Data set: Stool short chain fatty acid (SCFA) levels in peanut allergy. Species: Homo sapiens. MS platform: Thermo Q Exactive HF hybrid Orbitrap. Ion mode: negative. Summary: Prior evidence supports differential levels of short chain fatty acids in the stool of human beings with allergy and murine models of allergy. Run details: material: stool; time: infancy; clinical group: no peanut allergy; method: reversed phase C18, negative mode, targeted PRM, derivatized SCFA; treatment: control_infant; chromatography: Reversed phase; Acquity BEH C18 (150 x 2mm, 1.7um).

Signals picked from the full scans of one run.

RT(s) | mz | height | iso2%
556 | 427.041 | 1.6e4 | -
556 | 195.006 | 1.6e4 | -
556 | 153.932 | 1.3e4 | -
557 | 208.984 | 1.3e4 | -
557 | 345.038 | 1.6e4 | -
557 | 248.004 | 1.5e4 | -
557 | 236.759 | 1.4e4 | -
557 | 174.998 | 9.7e3 | -
557 | 453.286 | 2.0e4 | -
557 | 223.902 | 1.4e4 | -
557 | 164.928 | 1.3e4 | -
557 | 173.022 | 1.2e4 | -
557 | 184.889 | 1.2e4 | -
557 | 267.026 | 1.1e4 | -
557 | 405.001 | 1.1e4 | -
557 | 228.908 | 9.0e3 | -
557 | 224.921 | 7.5e3 | -
557 | 160.935 | 1.8e4 | -
557 | 201.906 | 1.3e4 | -
557 | 230.989 | 1.2e4 | -
557 | 267.909 | 8.9e3 | -
558 | 279.955 | 1.2e4 | -
558 | 322.977 | 1.2e4 | -
558 | 159.893 | 1.1e4 | -
558 | 264.935 | 9.3e3 | -
558 | 186.998 | 8.8e3 | -
558 | 156.894 | 1.0e4 | -
558 | 187.888 | 1.0e4 | -
558 | 203.844 | 8.1e3 | -
558 | 254.986 | 8.0e3 | -
558 | 375.029 | 6.9e3 | -
558 | 282.110 | 1.9e4 | -
558 | 309.857 | 1.4e4 | -
558 | 259.816 | 1.4e4 | -
558 | 166.926 | 1.0e4 | -
558 | 387.010 | 1.0e4 | -
558 | 183.005 | 8.7e3 | -
558 | 361.050 | 8.0e3 | -
558 | 256.846 | 7.8e3 | -
558 | 216.937 | 7.5e3 | -
558 | 174.996 | 6.1e3 | -
559 | 237.101 | 1.9e4 | -
559 | 334.993 | 1.1e4 | -
559 | 466.998 | 8.8e3 | -
559 | 166.907 | 8.3e3 | -
559 | 272.899 | 8.1e3 | -
559 | 170.833 | 1.4e4 | -
559 | 322.997 | 8.8e3 | -
559 | 399.027 | 7.0e3 | -
559 | 299.033 | 7.0e3 | -
559 | 283.947 | 6.5e3 | -
559 | 190.993 | 1.8e4 | -
559 | 349.938 | 1.8e4 | -
559 | 288.996 | 1.0e4 | -
559 | 236.979 | 7.8e3 | -
559 | 232.944 | 6.8e3 | -
559 | 262.912 | 2.5e4 | -
559 | 379.157 | 1.1e4 | -
559 | 330.899 | 8.6e3 | -
559 | 249.019 | 8.3e3 | -
559 | 174.926 | 7.8e3 | -
559 | 185.027 | 6.0e3 | -
560 | 301.919 | 1.4e4 | -
560 | 165.894 | 1.2e4 | -
560 | 403.002 | 7.6e3 | -
560 | 207.102 | 1.9e4 | -
560 | 162.838 | 6.9e3 | -
560 | 225.015 | 3.0e4 | -
560 | 265.851 | 2.5e4 | -
560 | 154.923 | 1.9e4 | -
560 | 343.867 | 1.3e4 | -
560 | 172.830 | 8.2e3 | -
560 | 342.984 | 6.1e3 | -
560 | 259.021 | 6.1e3 | -
561 | 195.810 | 2.0e4 | -
561 | 374.907 | 1.5e4 | -
561 | 215.930 | 2.8e4 | -
561 | 243.006 | 2.1e4 | -
561 | 240.929 | 1.5e4 | -
561 | 272.997 | 1.1e4 | -
561 | 217.928 | 2.5e4 | -
561 | 261.000 | 8.7e3 | -
561 | 164.996 | 6.7e3 | -
561 | 217.009 | 6.6e3 | -
561 | 286.976 | 8.5e3 | -
561 | 247.924 | 7.3e3 | -
561 | 219.862 | 7.0e3 | -
561 | 403.879 | 6.7e3 | -
561 | 150.946 | 6.5e3 | -
562 | 347.013 | 6.7e3 | -
562 | 204.989 | 6.0e3 | -
562 | 376.986 | 1.4e4 | -
562 | 164.928 | 1.0e4 | -
562 | 465.019 | 6.6e3 | -
562 | 252.994 | 5.9e3 | -
562 | 181.010 | 5.7e3 | -
562 | 216.013 | 6.4e3 | -
562 | 253.955 | 1.9e4 | -
562 | 293.885 | 1.4e4 | -
562 | 242.990 | 1.3e4 | -
562 | 199.899 | 1.2e4 | -
562 | 251.051 | 1.1e4 | -
562 | 356.024 | 8.0e3 | -
562 | 200.919 | 7.5e3 | -
562 | 183.005 | 7.2e3 | -
562 | 299.032 | 7.1e3 | -
562 | 248.080 | 6.9e3 | -
563 | 265.911 | 1.8e4 | -
563 | 235.992 | 1.6e4 | -
563 | 306.999 | 7.2e3 | -
563 | 466.953 | 6.4e3 | -
563 | 173.828 | 1.9e4 | -
563 | 332.077 | 1.5e4 | -
563 | 322.887 | 6.6e3 | -
563 | 399.067 | 2.1e4 | -
563 | 449.016 | 1.3e4 | -
563 | 445.073 | 1.1e4 | -
563 | 174.998 | 1.0e4 | -
563 | 333.938 | 6.9e3 | -
564 | 184.889 | 9.4e3 | -
564 | 259.856 | 8.4e3 | -
564 | 249.964 | 6.0e3 | -
564 | 237.015 | 1.3e4 | -
564 | 170.986 | 9.1e3 | -
564 | 343.003 | 7.8e3 | -
564 | 324.017 | 6.2e3 | -
564 | 345.018 | 8.7e3 | -
564 | 451.003 | 7.2e3 | -
564 | 405.001 | 7.2e3 | -
564 | 342.984 | 6.2e3 | -
565 | 306.982 | 1.2e4 | -
565 | 183.007 | 7.3e3 | -
565 | 250.145 | 7.3e3 | -
565 | 357.019 | 7.3e3 | -
565 | 333.898 | 6.1e3 | -
565 | 267.909 | 8.8e3 | -
565 | 349.031 | 7.5e3 | -
565 | 314.874 | 6.3e3 | -
565 | 168.836 | 9.5e3 | -
565 | 263.015 | 7.7e3 | -
566 | 311.017 | 1.0e4 | -
566 | 215.013 | 8.1e3 | -
566 | 150.946 | 6.1e3 | -
566 | 313.165 | 8.5e3 | -
566 | 356.831 | 1.1e4 | -
566 | 174.997 | 1.1e4 | -
566 | 194.905 | 1.0e4 | -
566 | 362.941 | 6.5e3 | -
566 | 197.807 | 2.3e4 | -
566 | 199.805 | 1.2e4 | -
566 | 469.281 | 1.1e4 | -
566 | 304.917 | 8.8e3 | -
566 | 262.995 | 8.7e3 | -
566 | 163.941 | 7.8e3 | -
566 | 333.054 | 7.4e3 | -
566 | 219.862 | 7.2e3 | -
566 | 307.891 | 7.1e3 | -
567 | 178.050 | 1.2e4 | -
567 | 219.845 | 9.1e3 | -
567 | 212.911 | 8.2e3 | -
567 | 154.995 | 7.1e3 | -
567 | 291.166 | 9.4e3 | -
567 | 234.158 | 7.7e3 | -
567 | 184.895 | 6.3e3 | -
567 | 178.977 | 1.4e4 | -
567 | 287.906 | 9.5e3 | -
567 | 367.040 | 9.0e3 | -
567 | 242.014 | 8.4e3 | -
567 | 286.913 | 8.1e3 | -
567 | 160.841 | 8.0e3 | -
568 | 267.848 | 1.8e4 | -
568 | 239.043 | 1.4e4 | -
568 | 379.004 | 1.0e4 | -
568 | 355.004 | 1.3e4 | -
568 | 213.104 | 9.0e3 | -
568 | 294.999 | 1.3e4 | -
568 | 353.044 | 1.2e4 | -
568 | 442.895 | 1.1e4 | -
568 | 327.974 | 1.1e4 | -
568 | 193.926 | 8.4e3 | -
568 | 265.148 | 1.3e4 | -
568 | 396.892 | 1.2e4 | -
568 | 219.950 | 9.8e3 | -
569 | 418.997 | 1.7e4 | -
569 | 295.021 | 1.5e4 | -
569 | 406.997 | 1.2e4 | -
569 | 235.862 | 2.2e4 | -
569 | 303.116 | 1.7e4 | -
569 | 361.013 | 1.5e4 | -
569 | 395.015 | 1.3e4 | -
569 | 413.026 | 3.0e4 | -
569 | 287.016 | 2.5e4 | -
569 | 218.989 | 2.5e4 | -
569 | 152.046 | 2.3e4 | -
569 | 395.035 | 2.0e4 | -
569 | 449.135 | 1.7e4 | -
569 | 174.998 | 1.5e4 | -
569 | 187.018 | 1.3e4 | -
569 | 173.118 | 1.1e4 | -
570 | 303.028 | 3.0e4 | -
